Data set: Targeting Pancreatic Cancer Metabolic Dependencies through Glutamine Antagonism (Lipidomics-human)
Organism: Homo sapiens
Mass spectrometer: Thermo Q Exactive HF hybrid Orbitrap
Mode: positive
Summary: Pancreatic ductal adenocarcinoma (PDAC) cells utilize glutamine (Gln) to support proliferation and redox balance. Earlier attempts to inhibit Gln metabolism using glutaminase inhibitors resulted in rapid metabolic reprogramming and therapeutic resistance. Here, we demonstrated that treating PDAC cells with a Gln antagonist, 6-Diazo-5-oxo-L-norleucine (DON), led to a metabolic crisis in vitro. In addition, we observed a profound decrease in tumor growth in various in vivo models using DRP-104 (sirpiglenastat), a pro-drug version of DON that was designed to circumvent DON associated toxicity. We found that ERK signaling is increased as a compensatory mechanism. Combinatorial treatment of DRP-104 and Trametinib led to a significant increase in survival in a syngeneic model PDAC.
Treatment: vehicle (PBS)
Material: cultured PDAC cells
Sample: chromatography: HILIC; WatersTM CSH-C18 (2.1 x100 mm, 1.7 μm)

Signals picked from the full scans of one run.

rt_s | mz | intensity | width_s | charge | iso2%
575 | 165.0169 | 5.9e4 | 9 | - | -
575 | 77.7742 | 5.7e4 | 16 | - | -
575 | 100.1126 | 4.3e4 | 80 | - | -
575 | 244.0789 | 4.2e4 | 19 | - | -
575 | 194.1176 | 2.4e4 | 63 | - | -
577 | 212.0400 | 9.4e4 | 19 | - | -
577 | 212.1520 | 7.4e4 | 17 | - | -
577 | 107.0495 | 5.6e4 | 14 | - | -
577 | 167.0608 | 4.4e4 | 29 | - | -
577 | 186.0760 | 3.3e4 | 30 | - | -
577 | 207.6392 | 3.3e4 | 20 | - | -
577 | 284.0350 | 2.0e4 | 10 | - | -
578 | 165.0675 | 4.0e4 | 35 | - | -
578 | 146.0814 | 2.3e4 | 29 | - | -
579 | 235.0804 | 3.7e4 | 12 | - | -
579 | 171.1380 | 1.9e4 | 52 | - | -
581 | 204.0721 | 4.2e4 | 16 | - | -
581 | 168.0690 | 3.8e4 | 55 | - | -
581 | 233.0630 | 3.8e4 | 13 | - | -
581 | 220.0637 | 2.5e4 | 12 | - | -
581 | 134.0814 | 2.5e4 | 17 | - | -
581 | 231.1444 | 1.9e4 | 9 | - | -
582 | 123.9549 | 1.4e5 | 62 | 1 | 64
582 | 258.1192 | 4.8e4 | 13 | - | -
582 | 160.0970 | 4.3e4 | 16 | - | -
582 | 166.0864 | 4.0e4 | 56 | - | -
582 | 165.1136 | 3.6e4 | 24 | - | -
582 | 120.0810 | 3.6e4 | 66 | - | -
582 | 371.1127 | 3.0e4 | 14 | - | -
582 | 202.9213 | 2.6e4 | 9 | - | -
582 | 380.1115 | 2.3e4 | 16 | - | -
582 | 236.9522 | 2.2e4 | 24 | - | -
582 | 289.0485 | 1.9e4 | 39 | - | -
583 | 163.1099 | 1.0e5 | 12 | - | -
583 | 344.0904 | 9.1e4 | 12 | 1 | -
583 | 146.0853 | 6.0e4 | 15 | - | -
583 | 146.1489 | 4.5e4 | 17 | - | -
583 | 100.0247 | 3.2e4 | 24 | - | -
583 | 195.9746 | 3.0e4 | 31 | - | -
583 | 136.9498 | 2.4e4 | 24 | - | -
